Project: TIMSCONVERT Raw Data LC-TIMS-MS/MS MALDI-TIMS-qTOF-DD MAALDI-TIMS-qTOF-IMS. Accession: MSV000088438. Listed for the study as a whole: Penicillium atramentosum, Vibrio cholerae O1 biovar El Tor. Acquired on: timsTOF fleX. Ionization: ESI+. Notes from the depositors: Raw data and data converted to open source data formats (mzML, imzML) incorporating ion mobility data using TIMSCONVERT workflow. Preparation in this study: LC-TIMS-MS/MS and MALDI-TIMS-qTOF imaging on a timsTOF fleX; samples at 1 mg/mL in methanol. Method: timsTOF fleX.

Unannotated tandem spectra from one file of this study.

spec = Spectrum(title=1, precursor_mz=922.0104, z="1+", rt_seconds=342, data=[
    (107.9685,12),
    (144.0698,18),
    (565.9738,11),
    (643.5280,3),
    (707.4540,10),
    (752.5964,6),
    (762.4521,10),
    (864.4047,2),
    (917.6166,5),
    (922.0067,50),
    (922.0211,100)
])

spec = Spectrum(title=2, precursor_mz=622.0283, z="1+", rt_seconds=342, data=[
    (100.0187,12),
    (186.0212,1),
    (398.8804,9),
    (487.7625,8),
    (502.7008,6),
    (511.7978,4),
    (523.6922,8),
    (524.7197,8),
    (528.7455,4),
    (548.6458,4),
    (560.6367,8),
    (588.6672,4),
    (622.0193,15),
    (622.0233,33),
    (622.0272,100),
    (622.0311,68),
    (622.0351,27)
])

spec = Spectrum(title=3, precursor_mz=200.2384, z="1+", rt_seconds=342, data=[
    (116.1440,4),
    (116.1457,9),
    (117.1475,3),
    (130.0653,5),
    (200.2386,85),
    (200.2408,100)
])

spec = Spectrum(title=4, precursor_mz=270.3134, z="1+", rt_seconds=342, data=[
    (189.0248,54),
    (270.3140,33),
    (270.3166,100)
])

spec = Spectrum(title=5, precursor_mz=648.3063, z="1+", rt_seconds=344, data=[
    (212.1228,16),
    (460.1874,3),
    (503.1935,12),
    (548.2017,27),
    (575.0742,11),
    (579.2312,14),
    (588.1611,7),
    (589.0314,13),
    (589.1964,3),
    (617.2635,16),
    (617.2792,46),
    (617.2831,12),
    (617.3028,5),
    (618.2887,8),
    (618.3044,2),
    (648.2993,24),
    (648.3033,100),
    (648.3073,15),
    (648.3113,37),
    (648.3154,17)
])

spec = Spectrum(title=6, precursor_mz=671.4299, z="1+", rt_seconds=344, data=[
    (103.0858,20),
    (117.0928,13),
    (133.0852,13),
    (133.0870,41),
    (133.0888,30),
    (133.0961,14),
    (134.0934,10),
    (177.1105,13),
    (221.1398,13),
    (222.1444,12),
    (259.1761,15),
    (264.1324,13),
    (287.1496,10),
    (302.7039,19),
    (323.2123,9),
    (326.1823,13),
    (351.7366,11),
    (360.7530,16),
    (390.7512,14),
    (395.2718,9),
    (405.2526,11),
    (441.9540,9),
    (449.3063,16),
    (507.8301,12),
    (509.9833,11),
    (532.3417,10),
    (581.3782,18),
    (603.3812,11),
    (603.3890,14),
    (638.2553,9),
    (647.4184,12),
    (662.9262,15),
    (663.4268,20),
    (671.4285,24),
    (671.4326,35),
    (671.4367,100)
])

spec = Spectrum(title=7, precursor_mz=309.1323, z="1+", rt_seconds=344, data=[
    (114.9532,20),
    (123.0824,33),
    (125.0167,16),
    (134.9457,20),
    (139.0313,24),
    (154.9978,40),
    (156.8942,16),
    (164.0018,26),
    (172.0660,15),
    (181.0800,24),
    (184.8291,21),
    (184.8312,31),
    (184.8376,18),
    (186.8325,36),
    (188.9205,18),
    (192.9953,32),
    (205.1227,11),
    (207.9478,20),
    (222.8657,11),
    (227.0633,21),
    (228.0096,13),
    (246.8353,25),
    (248.8155,8),
    (248.8579,19),
    (251.1241,9),
    (266.8824,23),
    (268.9102,25),
    (272.9315,20),
    (287.9991,18),
    (291.0968,9),
    (291.1615,31),
    (309.1300,100),
    (309.1328,55),
    (309.1356,50)
])

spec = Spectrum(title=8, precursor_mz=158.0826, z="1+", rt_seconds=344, data=[
    (99.0255,21),
    (102.0519,42),
    (103.0569,38),
    (104.0507,42),
    (106.0705,55),
    (113.0399,33),
    (113.0415,27),
    (115.0532,25),
    (115.0549,100),
    (115.0566,24),
    (115.0718,40),
    (116.0639,29),
    (130.0653,32),
    (130.0671,66),
    (130.0689,73),
    (132.0826,29),
    (140.0524,42),
    (141.0697,26),
    (142.0550,34),
    (143.0739,15),
    (143.0814,17),
    (144.0603,26),
    (158.0841,83),
    (158.0861,63)
])

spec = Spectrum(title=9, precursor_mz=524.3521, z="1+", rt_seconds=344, data=[
    (102.0678,77),
    (102.0694,88),
    (116.0708,31),
    (124.0838,100),
    (131.1091,38),
    (131.1127,32),
    (133.0870,33),
    (134.0934,55),
    (165.1126,31),
    (177.1126,38),
    (177.1168,40),
    (181.0608,43),
    (185.1171,38),
    (194.8482,50),
    (206.1833,48),
    (213.1460,46),
    (221.1445,31),
    (228.1480,57),
    (235.1565,49),
    (257.1397,52),
    (268.1463,33),
    (276.1547,54),
    (278.6920,67),
    (291.8333,46),
    (293.1738,67),
    (294.2029,51),
    (323.2094,49),
    (335.1794,45),
    (353.2200,55),
    (367.2289,46),
    (386.7413,32),
    (395.2718,31),
    (431.7220,33),
    (473.2900,37),
    (515.8455,35),
    (516.3337,61)
])

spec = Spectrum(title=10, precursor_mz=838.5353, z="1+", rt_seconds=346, data=[
    (103.0392,40),
    (103.0408,32),
    (117.0569,36),
    (117.0962,34),
    (133.0378,5),
    (136.1047,29),
    (177.1168,37),
    (555.0308,39),
    (595.3342,15),
    (599.3974,14),
    (707.2690,5),
    (821.5231,27),
    (838.5274,58),
    (838.5366,84),
    (838.5411,27),
    (838.5457,100)
])

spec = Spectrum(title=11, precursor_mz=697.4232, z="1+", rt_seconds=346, data=[
    (101.0597,50),
    (133.0870,51),
    (133.0888,58),
    (177.1147,21),
    (223.1607,30),
    (253.1667,80),
    (287.6854,100),
    (337.1873,41),
    (473.3175,50),
    (500.3086,9),
    (541.0142,41),
    (554.1637,26),
    (566.8200,35),
    (601.3915,50),
    (631.0616,38),
    (639.0700,31),
    (658.1013,58),
    (677.9550,8),
    (684.9265,41),
    (687.4516,70),
    (691.9503,49),
    (692.9525,21),
    (694.0803,21),
    (695.8925,53)
])

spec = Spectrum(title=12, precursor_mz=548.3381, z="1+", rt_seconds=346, data=[
    (101.0597,38),
    (112.0508,42),
    (134.0989,37),
    (147.1034,43),
    (177.1147,55),
    (177.1168,36),
    (195.1130,63),
    (196.1164,42),
    (217.1257,100),
    (232.1347,40),
    (246.1431,68),
    (252.8198,50),
    (259.1735,66),
    (259.1812,44),
    (261.1515,85),
    (267.1562,41),
    (268.1671,47),
    (274.1834,44),
    (274.1860,39),
    (309.7110,53),
    (328.2060,45),
    (333.8932,37),
    (338.2153,41),
    (338.2269,36),
    (367.2350,58),
    (376.2596,39),
    (395.2655,39),
    (426.7848,46),
    (444.2626,60),
    (446.8009,49),
    (452.2555,37),
    (535.6794,42),
    (537.8505,66),
    (537.8578,70),
    (546.7006,36),
    (548.3460,36)
])

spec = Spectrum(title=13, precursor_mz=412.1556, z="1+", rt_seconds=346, data=[
    (166.0562,25),
    (167.0616,38),
    (167.0637,28),
    (168.0824,20),
    (192.8460,20),
    (195.0468,21),
    (195.0512,26),
    (195.0534,37),
    (195.0556,43),
    (195.0578,100),
    (195.0600,42),
    (195.0622,22),
    (196.1142,28),
    (211.0746,21),
    (220.0578,24),
    (222.0478,20),
    (256.0715,27),
    (263.1113,26),
    (266.0544,83),
    (266.0570,58),
    (266.0596,65),
    (266.0621,52),
    (267.0374,32),
    (267.0451,38),
    (267.0632,31),
    (268.0428,30),
    (284.0677,67),
    (284.0704,63),
    (284.0730,29),
    (284.0757,30),
    (294.0484,24),
    (294.0511,64),
    (295.0601,71),
    (312.0570,21),
    (313.0712,36),
    (362.1169,28)
])

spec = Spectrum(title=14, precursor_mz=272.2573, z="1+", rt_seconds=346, data=[
    (100.0851,25),
    (114.9684,19),
    (194.8195,15),
    (219.1422,20),
    (253.1616,24),
    (272.2609,100)
])

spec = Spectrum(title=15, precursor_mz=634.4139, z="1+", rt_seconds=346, data=[
    (102.0710,14),
    (103.0745,11),
    (103.0761,14),
    (116.0861,14),
    (117.0962,18),
    (133.0870,100),
    (133.0888,24),
    (134.0934,12),
    (177.1126,25),
    (184.0800,12),
    (191.1294,22),
    (199.0953,10),
    (250.1584,18),
    (274.1834,15),
    (279.1829,12),
    (280.6899,16),
    (287.6961,16),
    (288.1761,13),
    (311.2118,13),
    (317.7045,20),
    (324.2103,17),
    (326.1794,12),
    (339.2332,16),
    (440.2746,18),
    (538.9835,16),
    (542.3530,11),
    (548.3645,11),
    (592.3652,18),
    (594.8793,12),
    (599.3625,13),
    (619.4169,12),
    (625.8996,15),
    (626.4057,14),
    (627.4107,12),
    (628.3967,15),
    (634.4205,55)
])

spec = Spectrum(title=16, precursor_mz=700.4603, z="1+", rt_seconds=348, data=[
    (102.0678,70),
    (102.0694,33),
    (102.0710,33),
    (103.0777,26),
    (109.0600,42),
    (109.0649,33),
    (109.0765,40),
    (129.0921,33),
    (133.0888,94),
    (133.0907,32),
    (146.0951,65),
    (146.0970,41),
    (155.1020,31),
    (167.1229,57),
    (177.1126,30),
    (177.1147,35),
    (265.1633,26),
    (309.7082,43),
    (338.2095,54),
    (353.7459,35),
    (354.2187,42),
    (359.7542,36),
    (455.2885,31),
    (524.3216,29),
    (535.9501,26),
    (647.9251,48),
    (649.1888,24),
    (682.9387,47),
    (685.9194,24),
    (691.9461,43),
    (693.9595,31),
    (698.9222,24),
    (700.4563,100),
    (700.4604,56),
    (700.4647,86),
    (700.4688,57)
])

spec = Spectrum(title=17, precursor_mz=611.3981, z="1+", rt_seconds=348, data=[
    (102.0710,41),
    (104.0813,35),
    (133.0852,100),
    (133.0870,75),
    (133.0888,94),
    (133.0907,35),
    (134.0861,29),
    (177.1147,63),
    (191.1294,43),
    (215.1509,36),
    (222.1326,48),
    (249.1696,64),
    (250.0634,30),
    (280.6979,46),
    (284.1743,34),
    (302.7067,40),
    (323.2180,31),
    (352.7302,33),
    (354.2365,27),
    (359.2478,34),
    (360.7410,36),
    (361.2484,39),
    (398.2810,27),
    (409.2420,33),
    (412.2621,36),
    (416.2762,30),
    (425.2713,27),
    (499.8315,39),
    (552.8624,30),
    (575.9499,31),
    (595.3766,28),
    (603.8898,63),
    (603.8976,76),
    (603.9015,27),
    (604.9038,29),
    (606.7007,27)
])

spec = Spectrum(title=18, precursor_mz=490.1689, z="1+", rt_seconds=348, data=[
    (133.0287,6),
    (278.1145,9),
    (328.2375,7),
    (362.2072,6),
    (374.0650,7),
    (390.0643,7),
    (390.0892,9),
    (390.2796,5),
    (391.0918,7),
    (416.1505,5),
    (421.1070,7),
    (428.1341,10),
    (459.1540,100),
    (459.1608,20),
    (460.1196,1),
    (460.1501,7),
    (460.1569,17),
    (460.1738,6),
    (461.1608,4),
    (466.3266,1),
    (490.1631,15),
    (490.1736,19)
])

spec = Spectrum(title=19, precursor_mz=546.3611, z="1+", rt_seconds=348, data=[
    (102.0694,100),
    (103.0408,57),
    (103.0777,20),
    (133.0870,51),
    (177.1126,21),
    (177.1147,25),
    (177.1189,22),
    (184.1186,22),
    (215.1671,22),
    (222.1420,24),
    (232.1371,28),
    (249.1696,22),
    (252.1669,22),
    (252.1694,20),
    (257.1702,30),
    (265.1659,19),
    (278.6920,26),
    (288.1922,27),
    (294.8647,22),
    (299.2032,24),
    (301.7068,25),
    (302.7039,52),
    (303.2046,32),
    (315.7078,21),
    (319.8856,19),
    (332.2234,33),
    (338.7328,20),
    (346.7281,21),
    (353.9005,27),
    (385.2541,21),
    (413.2639,22),
    (420.2773,23),
    (436.2683,27),
    (468.8518,22),
    (543.0045,21),
    (544.8583,26)
])

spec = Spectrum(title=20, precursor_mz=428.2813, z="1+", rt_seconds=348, data=[
    (103.0665,36),
    (117.0911,27),
    (131.0042,24),
    (133.0870,32),
    (133.0888,43),
    (146.0244,25),
    (164.9239,26),
    (175.0994,33),
    (177.1253,24),
    (183.1143,22),
    (190.9765,29),
    (191.1316,39),
    (199.1287,25),
    (213.1460,31),
    (216.8719,28),
    (306.8753,22),
    (310.8578,23),
    (333.9365,25),
    (346.9695,25),
    (346.9753,38),
    (348.9090,35),
    (363.8511,27),
    (378.9957,41),
    (378.9987,29),
    (379.0018,99),
    (379.0049,100),
    (379.0080,45),
    (379.9962,22),
    (380.0023,33),
    (381.0011,29),
    (387.8079,22),
    (394.0192,22),
    (395.2623,32),
    (397.0111,30),
    (399.0067,26),
    (399.8689,22)
])

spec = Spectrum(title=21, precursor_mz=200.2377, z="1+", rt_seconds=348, data=[
    (116.1440,3),
    (116.1457,7),
    (200.2386,88),
    (200.2408,100)
])

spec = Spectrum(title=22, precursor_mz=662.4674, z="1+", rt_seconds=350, data=[
    (101.0613,28),
    (103.0713,32),
    (103.0777,58),
    (124.0838,47),
    (133.0852,26),
    (133.0870,93),
    (133.0888,33),
    (133.0961,28),
    (147.1092,37),
    (219.1281,43),
    (238.1685,23),
    (249.1721,34),
    (274.1808,35),
    (319.2133,42),
    (331.7224,42),
    (331.7253,32),
    (333.8845,49),
    (336.2014,41),
    (337.2250,36),
    (351.2389,35),
    (354.2424,34),
    (397.2473,28),
    (432.2738,47),
    (441.7879,28),
    (449.2929,38),
    (499.0404,34),
    (557.0206,48),
    (613.3358,18),
    (618.4026,32),
    (645.4417,21),
    (645.4496,25),
    (660.4100,30),
    (662.4625,43),
    (662.4665,100),
    (662.4706,97),
    (662.4747,54)
])

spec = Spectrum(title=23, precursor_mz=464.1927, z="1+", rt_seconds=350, data=[
    (108.0572,25),
    (122.0729,22),
    (123.0439,24),
    (135.0650,19),
    (144.0641,44),
    (151.1209,30),
    (152.0471,31),
    (156.9754,22),
    (157.0783,24),
    (170.0921,22),
    (214.0744,29),
    (214.0790,20),
    (230.0496,20),
    (256.1347,22),
    (332.0563,20),
    (340.1653,28),
    (349.0921,30),
    (364.1013,33),
    (364.1043,50),
    (364.1074,61),
    (364.1104,52),
    (365.1122,46),
    (366.1184,24),
    (378.1286,23),
    (414.1542,21),
    (432.1654,43),
    (433.1778,100),
    (433.1811,67),
    (433.1877,27),
    (433.1909,24),
    (433.1942,23),
    (434.1881,20),
    (442.1501,26),
    (464.1894,49),
    (464.1928,26),
    (464.1962,83)
])

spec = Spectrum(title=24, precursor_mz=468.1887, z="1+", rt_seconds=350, data=[
    (99.0459,18),
    (111.0826,18),
    (170.0632,25),
    (184.0907,15),
    (213.1183,15),
    (222.0408,15),
    (223.1229,17),
    (250.0409,20),
    (266.0647,22),
    (293.0385,21),
    (293.0439,19),
    (293.0494,39),
    (293.0548,18),
    (294.0403,22),
    (308.0641,35),
    (308.0668,26),
    (308.0696,100),
    (308.0751,55),
    (309.0717,21),
    (309.0745,18),
    (309.0772,28),
    (310.0754,15),
    (310.0782,19),
    (347.1962,18),
    (352.0864,15),
    (353.0834,15),
    (368.0985,36),
    (368.1016,55),
    (369.1088,17),
    (376.1370,16),
    (400.1281,26),
    (408.1622,17),
    (437.1699,74),
    (468.1848,57),
    (468.1917,38),
    (468.1951,19)
])

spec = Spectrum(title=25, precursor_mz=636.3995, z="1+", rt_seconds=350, data=[
    (101.0597,65),
    (102.0678,52),
    (102.0726,60),
    (117.1031,54),
    (127.0979,52),
    (129.0921,57),
    (133.0870,51),
    (133.0888,100),
    (147.1053,61),
    (149.1170,40),
    (184.1272,47),
    (191.1272,58),
    (191.1294,48),
    (206.1379,54),
    (221.1375,68),
    (266.1807,74),
    (279.1802,38),
    (290.1754,47),
    (316.7166,99),
    (359.2448,55),
    (391.9297,89),
    (411.2617,62),
    (433.2732,65),
    (453.1969,30),
    (457.2935,39),
    (508.3394,33),
    (566.3649,36),
    (625.9114,30),
    (626.3661,35),
    (626.4136,43),
    (630.7162,84),
    (634.4165,50),
    (634.4284,31),
    (634.4324,77),
    (634.7589,38),
    (636.4042,44)
])

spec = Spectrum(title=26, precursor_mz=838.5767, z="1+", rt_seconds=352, data=[
    (101.0613,23),
    (103.0408,31),
    (103.0729,10),
    (103.0745,66),
    (103.0777,23),
    (105.0914,23),
    (133.0870,81),
    (133.0888,100),
    (133.1052,31),
    (134.0898,32),
    (147.1053,35),
    (349.2220,32),
    (497.2840,22),
    (764.0150,4),
    (792.2346,5),
    (822.5561,20),
    (838.5686,34),
    (838.5732,40),
    (838.5778,30),
    (838.5823,57),
    (838.5869,36)
])

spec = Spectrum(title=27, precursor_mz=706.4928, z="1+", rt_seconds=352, data=[
    (99.0821,38),
    (103.0745,31),
    (103.0761,27),
    (103.0777,19),
    (103.0826,28),
    (117.0911,25),
    (125.0980,30),
    (131.1091,28),
    (133.0870,30),
    (133.0888,44),
    (133.0907,24),
    (134.0916,32),
    (143.1079,52),
    (147.1034,35),
    (147.1073,32),
    (161.0845,25),
    (161.1186,62),
    (184.0714,53),
    (348.1833,25),
    (365.2571,31),
    (369.2485,36),
    (369.2515,26),
    (378.9188,30),
    (437.2921,31),
    (453.3080,22),
    (590.0098,29),
    (607.9508,18),
    (689.4626,28),
    (689.4792,16),
    (689.4833,15),
    (690.4671,32),
    (690.4837,21),
    (703.1146,25),
    (706.4918,48),
    (706.4960,100),
    (706.5002,46)
])

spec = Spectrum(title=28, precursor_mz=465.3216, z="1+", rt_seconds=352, data=[
    (95.0884,40),
    (104.0781,39),
    (105.0817,39),
    (118.0833,34),
    (131.0765,34),
    (131.1073,34),
    (133.0888,75),
    (171.1034,33),
    (173.1165,33),
    (177.1126,100),
    (213.1367,49),
    (213.1413,36),
    (215.1463,65),
    (216.1186,37),
    (216.8882,36),
    (219.1281,32),
    (219.1422,49),
    (221.1398,34),
    (226.1213,34),
    (228.1480,58),
    (235.1589,28),
    (235.1613,40),
    (246.1505,38),
    (266.1704,35),
    (280.1871,28),
    (281.6889,41),
    (281.8295,47),
    (287.6988,42),
    (294.8511,62),
    (307.2131,28),
    (309.8584,57),
    (319.6906,44),
    (320.7510,31),
    (335.1678,36),
    (339.2216,39),
    (423.7281,30)
])

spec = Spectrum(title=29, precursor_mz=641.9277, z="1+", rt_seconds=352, data=[
    (101.0629,12),
    (101.0963,15),
    (103.0424,18),
    (131.0910,15),
    (133.0870,66),
    (133.0888,100),
    (133.0907,13),
    (133.0925,14),
    (135.0907,17),
    (177.1105,12),
    (197.1313,15),
    (264.1787,13),
    (289.6938,16),
    (296.7073,19),
    (309.7110,12),
    (361.2424,15),
    (375.7478,13),
    (375.7540,15),
    (381.2325,13),
    (381.2479,13),
    (383.2592,15),
    (404.7723,14),
    (420.2805,16),
    (456.8037,13),
    (492.8186,13),
    (555.8427,14),
    (572.8669,14),
    (594.8871,15),
    (594.8909,14),
    (632.9128,31),
    (632.9168,29),
    (634.4364,19),
    (635.8940,26),
    (641.9255,24),
    (641.9295,45),
    (641.9335,75)
])

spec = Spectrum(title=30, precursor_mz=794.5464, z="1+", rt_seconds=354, data=[
    (99.0821,20),
    (103.0729,27),
    (103.0777,63),
    (104.0797,30),
    (105.0930,12),
    (131.0711,16),
    (133.0888,100),
    (137.0595,22),
    (143.1098,28),
    (145.0883,20),
    (147.1053,44),
    (157.0902,28),
    (250.1359,20),
    (326.2165,10),
    (393.2103,6),
    (393.3012,15),
    (687.0994,15),
    (759.3658,11),
    (777.5232,14),
    (779.5162,7),
    (780.3812,13),
    (794.5403,46),
    (794.5493,72)
])

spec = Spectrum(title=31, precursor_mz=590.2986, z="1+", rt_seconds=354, data=[
    (291.1129,4),
    (387.1671,8),
    (490.2155,8),
    (491.2097,5),
    (492.2224,6),
    (516.2583,5),
    (517.2462,5),
    (521.2360,9),
    (522.2286,8),
    (528.2732,3),
    (531.2849,10),
    (544.2573,2),
    (558.2819,5),
    (559.2756,6),
    (559.2831,15),
    (559.2943,9),
    (560.2739,6),
    (560.2888,4),
    (560.3561,3),
    (561.2805,6),
    (561.2955,6),
    (590.2978,100),
    (590.3054,78)
])

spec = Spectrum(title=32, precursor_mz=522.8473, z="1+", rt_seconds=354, data=[
    (101.0597,73),
    (101.0613,58),
    (102.0694,33),
    (126.0561,35),
    (127.0783,23),
    (133.0870,50),
    (133.0888,100),
    (134.0916,32),
    (144.0812,28),
    (177.1168,37),
    (180.1073,33),
    (191.1337,43),
    (199.1399,33),
    (209.1436,33),
    (215.1532,29),
    (219.1281,26),
    (228.1480,32),
    (241.1605,23),
    (256.1752,48),
    (257.1651,49),
    (265.1633,23),
    (290.1754,23),
    (293.8615,36),
    (303.2073,23),
    (307.2021,40),
    (323.2094,30),
    (340.2352,28),
    (365.2209,24),
    (383.2561,23),
    (411.2264,29),
    (438.7606,30),
    (443.7831,24),
    (469.2968,28),
    (505.0704,53),
    (507.3067,25),
    (521.3154,32)
])

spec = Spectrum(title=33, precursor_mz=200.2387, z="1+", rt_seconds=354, data=[
    (114.1279,6),
    (116.1423,5),
    (116.1457,5),
    (200.2386,58),
    (200.2408,100)
])

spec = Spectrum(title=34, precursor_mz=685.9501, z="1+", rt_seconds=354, data=[
    (102.0694,43),
    (103.0392,19),
    (103.0649,16),
    (103.0777,14),
    (109.0765,26),
    (113.0600,14),
    (117.0569,20),
    (117.0945,15),
    (119.0693,11),
    (133.0870,21),
    (133.0888,24),
    (147.1053,15),
    (151.0976,17),
    (153.1031,16),
    (177.1147,20),
    (177.1168,12),
    (191.1337,14),
    (269.1876,15),
    (331.7195,25),
    (333.6911,18),
    (342.2348,15),
    (354.2454,13),
    (360.7320,19),
    (397.7608,18),
    (565.8685,16),
    (587.8661,18),
    (595.8857,12),
    (610.4041,15),
    (677.4448,24),
    (677.4572,11),
    (677.9385,23),
    (677.9508,13),
    (679.4123,14),
    (683.9053,19),
    (685.9525,70),
    (685.9567,100)
])

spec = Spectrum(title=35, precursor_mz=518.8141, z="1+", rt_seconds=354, data=[
    (133.0870,82),
    (133.0888,100),
    (173.0936,46),
    (174.0763,60),
    (177.1147,68),
    (179.9568,50),
    (193.1138,43),
    (199.1287,45),
    (206.1379,54),
    (217.1326,52),
    (242.1628,43),
    (252.1694,53),
    (261.1617,43),
    (272.1775,54),
    (280.6899,47),
    (288.1868,40),
    (290.1539,57),
    (311.1923,41),
    (312.1743,52),
    (317.1977,54),
    (319.1935,72),
    (323.1896,53),
    (365.1816,43),
    (374.7254,57),
    (387.2480,45),
    (426.7815,54),
    (434.6756,47),
    (436.8263,42),
    (470.8111,46),
    (471.3050,50),
    (481.2856,43),
    (482.3019,40),
    (490.8630,44),
    (499.3370,41),
    (506.0013,49),
    (514.2961,43)
])

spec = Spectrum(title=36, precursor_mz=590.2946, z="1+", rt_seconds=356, data=[
    (110.0491,9),
    (133.0670,10),
    (173.0603,7),
    (176.0710,7),
    (182.0936,6),
    (431.2001,7),
    (453.2137,9),
    (490.2050,10),
    (490.2086,28),
    (490.2120,18),
    (490.2296,10),
    (491.2202,6),
    (491.2237,10),
    (521.2432,3),
    (522.2358,5),
    (523.2330,11),
    (528.2659,6),
    (528.3495,7),
    (544.2683,9),
    (546.2758,3),
    (558.2745,5),
    (558.2782,9),
    (559.2756,21),
    (559.2793,30),
    (559.2831,16),
    (559.2868,5),
    (559.2905,16),
    (559.3055,4),
    (560.2851,13),
    (560.2888,4),
    (590.2939,50),
    (590.2978,100),
    (590.3016,77)
])

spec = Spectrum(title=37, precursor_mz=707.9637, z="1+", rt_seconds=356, data=[
    (99.0805,23),
    (101.0629,42),
    (102.0694,25),
    (103.0392,35),
    (103.0793,45),
    (107.0706,42),
    (109.0798,56),
    (127.0783,48),
    (131.0729,39),
    (133.0852,39),
    (133.0870,45),
    (133.0907,25),
    (145.0845,37),
    (145.0883,30),
    (159.1050,49),
    (177.1168,42),
    (334.1878,29),
    (338.7154,49),
    (358.2451,18),
    (367.7530,48),
    (397.7608,43),
    (515.3288,34),
    (536.3452,48),
    (548.3645,36),
    (603.3851,49),
    (616.8984,42),
    (626.4097,33),
    (639.2618,24),
    (653.8557,19),
    (698.9514,43),
    (699.4487,53),
    (699.4612,40),
    (702.4401,27),
    (707.9626,83),
    (707.9669,100),
    (707.9711,50)
])

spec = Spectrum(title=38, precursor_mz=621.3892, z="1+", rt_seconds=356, data=[
    (102.0710,100),
    (103.0793,36),
    (124.0820,33),
    (128.0833,31),
    (129.0921,41),
    (131.0729,39),
    (133.0852,45),
    (133.0888,50),
    (133.0925,38),
    (177.1147,95),
    (191.1316,37),
    (206.1333,50),
    (261.1515,41),
    (264.1915,35),
    (280.6926,35),
    (283.1496,32),
    (295.8668,32),
    (297.2111,35),
    (305.2111,45),
    (314.8773,73),
    (317.7045,37),
    (324.2131,44),
    (325.8655,47),
    (325.8855,43),
    (346.7281,33),
    (347.2256,35),
    (348.7113,33),
    (380.2396,41),
    (393.2636,40),
    (464.3086,34),
    (492.9660,41),
    (569.0381,40),
    (610.7126,41),
    (610.9001,34),
    (614.3773,36),
    (619.4130,38)
])

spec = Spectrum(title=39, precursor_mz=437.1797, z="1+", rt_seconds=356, data=[
    (157.9947,17),
    (172.0411,18),
    (173.0728,27),
    (183.0801,19),
    (195.0578,20),
    (228.0812,23),
    (241.1458,18),
    (255.1620,36),
    (259.1303,26),
    (266.0570,31),
    (266.0750,21),
    (285.1688,17),
    (337.0916,20),
    (337.0974,47),
    (337.1003,24),
    (338.0875,19),
    (338.0962,36),
    (338.0991,43),
    (338.1020,17),
    (338.1049,100),
    (338.1078,18),
    (338.1107,24),
    (338.1136,17),
    (339.0965,32),
    (339.1110,30),
    (339.1168,26),
    (341.1277,18),
    (350.1528,19),
    (352.1695,28),
    (369.1210,21),
    (401.2637,25),
    (405.1667,20),
    (406.1565,16),
    (406.1629,22),
    (406.1693,20),
    (407.1731,17)
])

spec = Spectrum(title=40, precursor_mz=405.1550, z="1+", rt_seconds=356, data=[
    (97.0384,5),
    (97.0680,36),
    (109.0699,22),
    (113.0399,9),
    (125.0627,29),
    (140.0842,28),
    (140.0861,12),
    (172.0681,6),
    (250.0684,23),
    (265.1479,47),
    (296.1441,21),
    (298.7715,27),
    (304.7419,39),
    (308.0724,23),
    (320.0891,34),
    (322.9794,33),
    (323.9713,24),
    (331.1183,4),
    (337.0945,69),
    (337.0974,31),
    (338.0933,28),
    (338.0991,37),
    (344.2227,39),
    (345.1439,26),
    (361.1463,29),
    (375.1507,17),
    (377.1613,100),
    (377.1674,20),
    (377.1705,27),
    (378.1686,22),
    (381.1306,18),
    (391.1386,23),
    (405.1571,67)
])
